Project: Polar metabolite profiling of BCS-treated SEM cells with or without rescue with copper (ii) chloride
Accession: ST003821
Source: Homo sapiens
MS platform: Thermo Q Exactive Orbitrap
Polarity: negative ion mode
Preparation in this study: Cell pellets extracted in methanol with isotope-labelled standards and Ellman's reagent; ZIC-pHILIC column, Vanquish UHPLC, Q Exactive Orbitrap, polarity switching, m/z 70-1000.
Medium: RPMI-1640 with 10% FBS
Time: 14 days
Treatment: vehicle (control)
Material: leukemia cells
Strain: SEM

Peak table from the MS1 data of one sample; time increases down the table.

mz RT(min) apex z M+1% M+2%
271.010 13.11 3.5e5 1 9 -
309.047 13.11 2.2e5 - - -
243.015 13.11 1.3e5 - - -
442.018 13.11 1.3e5 - - -
162.894 13.11 1.1e5 - - -
543.952 13.13 7.1e5 1 28 -
521.983 13.14 1.5e6 1 12 3
240.871 13.14 4.0e5 - - -
273.025 13.14 3.9e5 - - -
271.473 13.14 2.9e5 2 22 -
238.870 13.14 2.7e5 - - -
237.871 13.14 2.6e5 - - -
234.872 13.14 2.4e5 - - -
236.870 13.14 1.8e5 - - -
242.873 13.14 1.5e5 - - -
559.933 13.14 1.0e5 - - -
331.031 13.14 9.6e4 - - -
579.029 13.16 3.1e5 1 23 -
545.950 13.16 1.1e5 1 19 -
239.872 13.19 1.6e5 - - -
231.015 13.21 7.3e5 - - -
159.030 13.21 6.2e5 1 8 -
261.025 13.23 4.2e5 - - -
245.030 13.23 2.3e5 - - -
189.041 13.24 1.9e5 - - -
229.959 13.24 1.6e5 - - -
313.998 13.28 3.1e5 1 13 -
227.020 13.32 1.4e5 - - -
151.004 13.32 1.2e5 - - -
255.015 13.34 5.0e5 - - -
211.025 13.34 1.4e5 - - -
125.024 13.34 1.3e5 - - -
203.020 13.34 1.2e5 - - -
287.041 13.37 1.1e5 - - -
257.030 13.39 1.7e5 - - -
215.020 13.39 1.0e5 - - -
166.054 13.42 6.7e5 1 6 -
215.997 13.42 2.9e5 - - -
213.004 13.47 2.1e5 - - -
257.925 13.49 9.9e4 - - -
